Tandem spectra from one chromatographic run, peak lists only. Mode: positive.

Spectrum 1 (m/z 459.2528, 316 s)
441.251 3
423.239 4
401.181 3
400.178 11
316.156 5
298.146 8
271.154 9
254.146 2
253.145 23
245.136 4
233.078 2
227.128 12
189.110 4
163.115 9
162.112 100
151.111 6
133.100 9
125.094 6
109.102 7
107.085 4
103.039 3
85.027 4

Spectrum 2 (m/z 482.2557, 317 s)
482.254 100
479.262 6
392.280 17
274.111 14
187.148 12
162.110 7
159.117 7
151.074 7
147.116 10
145.101 14
144.102 19
135.116 7
133.101 8
131.084 10
130.086 8
125.095 6
119.085 7
117.070 9
107.085 9
95.083 6
91.053 6
85.028 24

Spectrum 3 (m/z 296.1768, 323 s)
173.132 9
162.112 39
159.116 15
157.100 13
147.116 10
145.102 32
144.101 54
143.085 15
133.101 20
131.085 42
129.070 17
119.084 35
117.069 33
107.085 13
105.069 41
105.044 13
95.085 17
93.069 23
91.054 41
85.028 100
81.069 16
79.054 24

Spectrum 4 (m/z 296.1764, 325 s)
162.112 35
159.117 15
147.115 14
145.100 34
144.101 56
143.085 14
135.117 11
133.101 29
131.084 38
129.069 18
121.099 10
119.085 28
117.069 31
107.085 22
105.069 42
105.046 13
95.084 16
93.070 26
91.053 40
85.027 100
81.069 15
79.054 22

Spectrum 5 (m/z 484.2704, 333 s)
484.271 100
395.298 4
394.293 12
274.109 12
243.144 3
203.177 4
190.165 3
189.163 21
162.112 8
149.131 3
147.116 5
145.102 3
144.100 14
135.115 3
133.100 8
130.085 8
119.084 10
107.084 3
105.069 8
95.085 3
91.054 3
85.028 27

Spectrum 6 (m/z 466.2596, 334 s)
466.260 100
463.262 22
392.280 15
261.108 16
227.126 10
201.163 15
187.145 14
177.125 10
161.134 14
159.116 10
147.117 12
145.101 20
144.099 23
135.115 20
133.100 15
131.083 13
121.099 10
119.084 11
109.101 13
105.069 13
95.084 10
85.027 35

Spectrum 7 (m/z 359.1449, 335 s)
359.144 81
245.062 9
237.110 14
209.055 6
201.148 9
191.066 7
163.074 39
149.059 33
149.021 6
148.048 15
147.043 100
139.110 5
139.036 7
133.098 7
133.062 6
125.093 10
107.085 9
105.033 38
95.086 6
91.052 13
83.087 7
81.070 6

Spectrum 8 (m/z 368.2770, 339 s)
368.277 66
366.135 3
309.201 3
207.173 5
189.162 13
163.148 5
157.051 5
147.115 5
145.105 3
144.101 24
133.099 10
129.075 3
123.116 8
119.084 5
109.100 8
109.063 4
107.084 4
95.085 7
91.053 5
86.031 4
85.027 100
81.070 12

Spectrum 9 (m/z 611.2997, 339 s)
611.299 100
609.318 4
608.307 1
438.215 2
437.212 11
425.202 1
424.200 5
423.196 18
423.130 1
415.230 1
401.215 2
337.100 1
228.128 1
227.127 4
213.111 2
211.092 6
197.077 3
189.113 2
171.101 1
137.095 1
125.095 2
97.100 1

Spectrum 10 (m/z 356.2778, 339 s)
356.277 60
297.203 27
223.132 3
213.186 3
195.173 8
191.070 16
179.069 11
177.162 5
163.073 6
149.132 3
149.095 3
149.058 28
147.044 7
144.101 22
121.104 5
121.028 4
111.078 4
109.103 4
105.032 20
97.098 8
95.084 4
85.027 100

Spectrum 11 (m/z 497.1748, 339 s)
497.174 100
495.333 1
495.282 1
495.256 1
382.096 5
381.091 23
375.138 1
305.098 1
301.249 1
299.136 1
262.110 1
261.107 4
234.080 3
233.077 23
157.079 1
149.133 1
149.059 1
145.102 1
125.097 1
107.085 1
95.086 1

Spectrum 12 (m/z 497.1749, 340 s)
497.175 100
495.280 1
383.097 1
382.097 6
381.092 32
305.099 2
261.108 3
234.081 5
233.077 32
157.081 1

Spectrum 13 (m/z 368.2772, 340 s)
368.276 62
207.172 6
189.161 10
147.113 4
144.100 11
135.022 4
133.101 8
132.010 6
125.098 4
123.116 3
123.078 6
121.102 6
119.083 5
109.101 3
107.085 8
105.068 6
95.085 11
93.068 3
91.049 4
86.030 5
85.028 100
81.070 10

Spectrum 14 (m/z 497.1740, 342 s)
497.174 100
495.286 1
383.098 1
382.094 6
381.091 29
375.137 1
305.102 1
278.069 2
277.066 11
262.110 1
261.107 4
234.079 4
233.077 28
157.081 1
155.104 1
149.059 1
133.099 1
129.050 4
125.093 1

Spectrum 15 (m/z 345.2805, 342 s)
345.282 10
286.208 3
285.204 16
183.172 8
163.074 7
149.059 2
144.101 15
109.100 2
105.032 9
86.031 5
85.028 100

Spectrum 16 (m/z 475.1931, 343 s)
475.200 24
473.291 9
473.241 22
415.182 19
361.126 16
355.170 24
275.123 12
261.106 14
257.097 21
205.120 8
193.083 8
164.076 18
163.074 100
161.036 11
159.064 8
150.061 17
149.058 91
149.023 30
145.098 9
116.052 13
105.033 74
89.059 8

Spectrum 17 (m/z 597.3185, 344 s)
597.320 100
595.338 14
594.330 2
438.211 1
437.210 7
415.227 1
410.217 4
409.217 20
407.236 1
395.204 1
387.237 3
351.211 1
245.136 1
229.139 1
227.126 5
213.111 1
211.093 6
189.110 2
183.099 2
171.100 2
125.095 3
97.101 1

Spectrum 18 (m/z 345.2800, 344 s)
345.284 10
285.203 14
229.142 7
227.116 4
203.128 5
183.171 4
175.107 4
163.073 50
155.104 4
149.060 6
147.113 6
144.099 11
135.115 5
129.073 4
125.094 4
107.082 5
105.032 59
95.085 7
86.031 4
85.027 100
81.068 5
79.052 4

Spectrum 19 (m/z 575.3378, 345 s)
573.304 11
557.321 13
539.318 13
415.233 21
397.219 13
388.240 9
387.235 37
369.224 27
365.133 13
338.105 16
337.103 62
293.210 10
277.178 9
261.108 48
245.136 42
228.128 14
227.125 100
189.111 66
171.100 38
153.090 11
125.095 60
97.100 19

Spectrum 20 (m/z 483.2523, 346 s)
483.254 100
481.272 13
468.277 17
383.294 6
299.134 8
295.149 11
267.117 8
245.136 8
239.122 21
211.091 5
189.110 6
167.103 5
162.110 6
153.089 6
151.108 6
144.100 7
133.084 5
125.095 9
119.085 6
93.069 5
91.052 6
85.028 9

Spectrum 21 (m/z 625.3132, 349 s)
625.313 55
623.025 27
622.022 100
558.012 4
540.000 12
477.984 5
475.990 3
455.982 3
438.212 4
437.210 15
393.967 2
227.126 2
211.091 4

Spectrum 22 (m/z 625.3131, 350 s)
625.312 30
623.025 25
622.022 100
558.011 4
541.003 2
540.000 12
477.984 5
475.989 3
455.982 2
437.209 8
415.967 2
393.967 3
227.125 2
211.091 2

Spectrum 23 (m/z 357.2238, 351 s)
247.088 4
245.069 4
215.023 4
180.073 3
179.068 64
171.103 4
164.077 3
163.074 57
149.059 4
125.095 8
122.029 5
121.101 3
121.027 100
111.042 3
109.101 4
107.085 3
107.050 3
105.032 47
97.098 5
85.028 4
84.078 4
83.083 4

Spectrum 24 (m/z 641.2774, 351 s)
641.277 100
639.329 24
638.352 12
638.321 11
471.186 44
454.179 14
453.177 78
415.161 15
397.214 13
337.230 15
337.099 18
335.216 20
301.092 10
295.221 9
280.260 19
263.077 26
245.068 11
228.126 13
227.126 73
205.120 16
189.112 9
151.073 26

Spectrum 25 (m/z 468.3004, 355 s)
468.300 14
450.292 3
394.291 3
285.239 5
185.075 6
184.071 100
144.100 3
124.998 8
104.106 25
86.095 6
85.027 5

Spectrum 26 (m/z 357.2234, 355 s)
357.226 13
355.272 10
299.220 33
197.186 19
179.068 71
175.092 9
164.078 10
163.074 97
161.060 6
157.085 25
149.059 7
144.099 10
139.072 7
133.064 11
121.027 86
111.080 10
109.098 10
105.032 95
95.085 8
86.032 7
85.027 100
83.085 19

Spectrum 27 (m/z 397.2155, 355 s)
397.217 100
395.229 10
395.145 13
351.182 9
310.182 11
247.083 6
245.067 8
227.118 7
213.074 7
209.118 7
189.164 6
165.090 7
159.118 9
149.094 8
145.097 8
137.059 8
135.114 14
133.099 8
125.096 8
109.099 6
105.067 10
81.068 8

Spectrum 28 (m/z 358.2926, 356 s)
358.292 45
356.347 7
300.225 3
299.220 19
215.198 5
197.188 11
179.068 17
164.076 3
163.073 25
145.104 3
144.101 14
122.031 4
121.027 30
106.035 2
105.032 19
85.100 4
85.027 100

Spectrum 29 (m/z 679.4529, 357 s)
679.453 100
677.434 4
677.362 3
677.304 2
676.371 1
501.355 2
368.208 1
367.205 10
367.139 2
366.237 2
366.140 3
365.224 5
365.190 3
365.133 19
363.115 2
338.106 2
337.205 1
337.102 10
336.222 1
335.218 4
227.126 2
125.095 2

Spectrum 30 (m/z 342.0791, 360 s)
284.023 4
283.023 24
265.009 5
257.005 3
238.997 20
230.992 7
220.987 4
212.982 17
195.008 10
194.971 6
176.997 4
168.993 9
163.110 3
163.073 8
150.982 15
150.061 7
149.058 74
107.085 3
106.036 10
105.032 100
95.048 6
77.038 3

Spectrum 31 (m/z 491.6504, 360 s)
476.105 8
475.102 29
389.087 10
372.081 3
371.077 12
345.061 3
336.091 2
335.096 13
334.093 100
285.062 9
273.074 3
267.051 6
215.021 11
197.010 7
179.000 4
150.061 7
149.058 61
106.036 3
105.032 38

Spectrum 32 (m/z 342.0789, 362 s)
284.024 4
283.023 23
265.012 8
257.009 4
238.997 24
230.992 6
220.987 4
212.982 17
202.213 3
195.008 11
194.973 5
186.220 4
176.997 5
168.992 8
163.074 8
150.982 20
150.061 7
149.058 69
106.036 8
105.032 100
95.047 7
77.038 3

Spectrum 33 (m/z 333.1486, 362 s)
215.020 5
197.010 3
150.061 11
149.058 100
106.035 3
105.032 30

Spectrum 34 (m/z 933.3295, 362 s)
638.232 3
637.227 11
622.221 2
621.219 11
620.221 35
619.218 100
469.042 9

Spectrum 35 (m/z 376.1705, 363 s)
150.061 10
149.058 100
105.032 21

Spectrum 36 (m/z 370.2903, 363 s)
370.291 55
311.217 11
263.076 7
245.067 8
191.178 8
149.057 53
144.100 14
135.115 6
127.110 4
125.093 12
125.058 3
121.098 16
109.100 8
107.084 10
105.031 12
97.099 9
97.064 4
95.085 5
93.068 3
85.027 100
83.084 6
79.054 3

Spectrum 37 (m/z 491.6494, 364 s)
476.104 9
475.100 33
390.089 2
389.086 10
372.079 3
371.075 13
345.061 4
336.090 2
335.095 12
334.092 100
285.061 9
273.075 3
267.051 7
215.020 13
197.010 8
184.071 2
179.000 5
150.061 7
149.058 69
106.035 4
105.032 43

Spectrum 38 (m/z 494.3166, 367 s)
494.317 18
476.304 4
475.099 8
389.084 4
373.223 3
371.076 5
335.095 4
334.092 32
311.254 4
285.059 3
267.052 2
258.106 3
215.020 4
197.008 2
185.073 6
184.070 100
150.061 2
149.057 21
124.997 8
105.031 14
104.105 23
86.096 5

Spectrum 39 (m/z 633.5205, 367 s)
338.103 13
337.099 53
334.091 5
319.181 9
317.132 11
300.257 6
299.254 20
282.247 6
281.243 33
279.225 7
263.233 18
253.248 6
249.107 10
245.223 12
227.124 12
151.108 5
150.061 8
149.058 100
147.113 5
135.114 5
111.114 6
109.099 6

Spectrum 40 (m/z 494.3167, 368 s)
494.316 13
491.289 2
475.099 6
389.084 3
371.076 4
335.095 2
334.091 17
311.252 4
285.062 4
258.105 3
215.020 4
197.009 2
185.075 5
184.071 100
150.061 2
149.057 17
125.093 3
124.997 8
105.031 12
104.105 20
86.094 6

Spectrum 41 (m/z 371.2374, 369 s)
371.238 44
319.102 13
263.075 28
245.066 24
227.123 10
227.054 15
189.109 22
171.099 24
153.089 11
149.057 24
135.079 14
127.110 26
125.094 100
109.099 17
107.083 19
105.030 13
97.100 92
93.069 9
85.027 11
83.083 33
81.068 9
79.053 11

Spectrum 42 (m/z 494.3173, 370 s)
494.317 21
492.268 3
491.285 9
476.306 5
389.085 2
334.091 16
311.251 4
285.061 3
282.078 5
261.108 2
227.142 2
215.021 3
185.073 6
184.070 100
165.087 4
149.057 13
145.100 4
125.094 3
124.998 6
105.033 9
104.105 17
86.095 5

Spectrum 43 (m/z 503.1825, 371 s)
337.124 2
193.083 4
150.060 11
149.057 100
105.032 12
99.042 3

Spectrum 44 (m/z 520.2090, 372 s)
337.125 5
193.083 7
184.070 20
150.060 11
149.057 100
105.031 11
99.041 2

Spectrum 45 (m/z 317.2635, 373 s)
150.061 11
149.057 100
141.126 2
133.099 3
109.099 5
107.084 2
106.035 3
105.031 41
97.100 4
95.084 5
93.069 2
83.084 3
81.068 4

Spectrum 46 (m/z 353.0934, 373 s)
351.212 20
351.177 6
337.201 7
319.217 5
296.254 6
261.217 6
247.082 6
234.078 9
233.076 100
187.143 6
179.098 5
149.130 6
145.101 7
135.114 6
128.143 6
123.043 6
121.098 5
109.100 7
105.031 8
95.084 4
83.086 4
81.069 4

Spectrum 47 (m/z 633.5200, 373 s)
337.100 14
300.257 19
299.253 100
297.236 14
282.248 17
281.243 74
280.230 8
279.228 31
263.233 37
253.248 18
245.222 24
227.124 8
189.109 11
155.141 23
151.110 8
149.057 26
141.124 15
135.114 7
111.114 9
109.100 9
97.099 9
95.084 9

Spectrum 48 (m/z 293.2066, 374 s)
293.206 100
291.186 4
223.131 5
215.022 5
179.142 7
177.124 5
165.126 9
163.111 7
159.115 5
151.110 39
149.094 10
147.077 6
135.078 6
121.062 6
107.083 5
107.048 6
105.068 5
95.083 8
95.047 21
93.067 7
91.053 5
81.068 6

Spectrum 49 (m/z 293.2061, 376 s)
293.207 76
291.188 8
275.196 7
247.202 6
215.018 9
197.009 7
179.140 8
165.126 9
163.110 9
152.112 10
151.109 100
149.095 8
145.097 12
131.084 7
121.100 7
121.064 8
109.101 8
107.084 13
95.083 8
95.047 29
91.053 8
81.033 7

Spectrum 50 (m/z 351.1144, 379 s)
351.115 100
349.204 5
311.184 4
277.211 4
215.017 5
173.129 4
161.128 4
151.111 5
149.057 4
135.074 5
109.100 5
95.047 4
81.068 4

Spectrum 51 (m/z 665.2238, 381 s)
353.119 3
352.119 19
351.114 100
338.101 13
337.099 71
335.213 2
335.119 2

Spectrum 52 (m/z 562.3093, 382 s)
562.309 100
560.320 7
559.318 13
472.336 12
371.237 5
352.117 19
351.113 71
291.186 13
274.106 10
245.134 7
233.073 13
227.121 7
189.110 6
145.099 10
144.098 11
135.112 5
133.099 6
130.084 6
125.096 7
107.083 7
105.068 6
85.026 12

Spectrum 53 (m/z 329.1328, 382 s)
164.075 9
163.072 95
150.060 6
149.057 100
120.050 6
119.047 69
105.032 27
91.053 4

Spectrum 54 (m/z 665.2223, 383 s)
353.120 2
352.117 21
351.114 100
338.101 14
337.098 74
335.121 2

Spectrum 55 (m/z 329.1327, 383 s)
164.076 8
163.072 53
150.060 7
149.057 100
120.051 3
119.047 37
105.031 27
91.052 3

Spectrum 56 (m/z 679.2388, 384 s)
677.385 8
677.335 17
676.391 2
409.118 2
366.134 17
365.192 3
365.129 84
363.204 3
363.177 3
353.125 3
352.117 24
351.207 3
351.114 100
351.066 3
338.101 9
337.097 40
227.119 2
189.109 2
149.057 3
133.084 3
125.093 3
89.058 2

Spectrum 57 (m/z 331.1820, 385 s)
331.181 9
163.071 11
150.059 12
149.057 100
119.048 8
106.035 5
105.031 26

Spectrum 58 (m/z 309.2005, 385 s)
263.193 2
194.123 14
193.119 100
179.103 6
165.089 8
151.109 3
151.072 2
135.078 2
133.099 2
123.041 12
105.068 2
99.078 2
81.033 3

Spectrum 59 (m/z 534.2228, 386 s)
351.137 3
193.082 9
150.060 11
149.057 100
113.057 3
105.031 8

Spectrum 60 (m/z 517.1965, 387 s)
193.082 7
150.060 12
149.057 100
113.057 3
105.031 11

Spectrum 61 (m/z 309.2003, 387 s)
291.190 4
263.196 4
245.184 5
205.153 2
193.119 15
181.119 2
179.103 13
177.124 2
166.092 10
165.124 2
165.088 100
151.109 4
149.056 5
135.077 3
125.093 2
123.041 3
107.083 3
105.032 6

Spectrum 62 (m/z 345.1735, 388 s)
345.174 100
307.275 6
290.113 5
289.113 49
277.267 2
234.053 2
233.049 14
215.038 9
164.075 4
163.072 34
161.127 2
158.976 2
147.078 2
133.098 2
109.098 2
106.035 3
105.031 41
95.083 3

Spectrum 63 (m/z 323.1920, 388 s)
211.068 4
155.007 13
138.000 3
136.997 100
109.002 10

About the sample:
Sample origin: Homo sapiens
Acquired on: maXis
Preparation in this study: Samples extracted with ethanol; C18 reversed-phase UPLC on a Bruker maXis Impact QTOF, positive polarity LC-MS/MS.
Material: feces
Clinical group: healthy late preterm infant
Method: C18 RP-UPLC maXis Impact positive mode
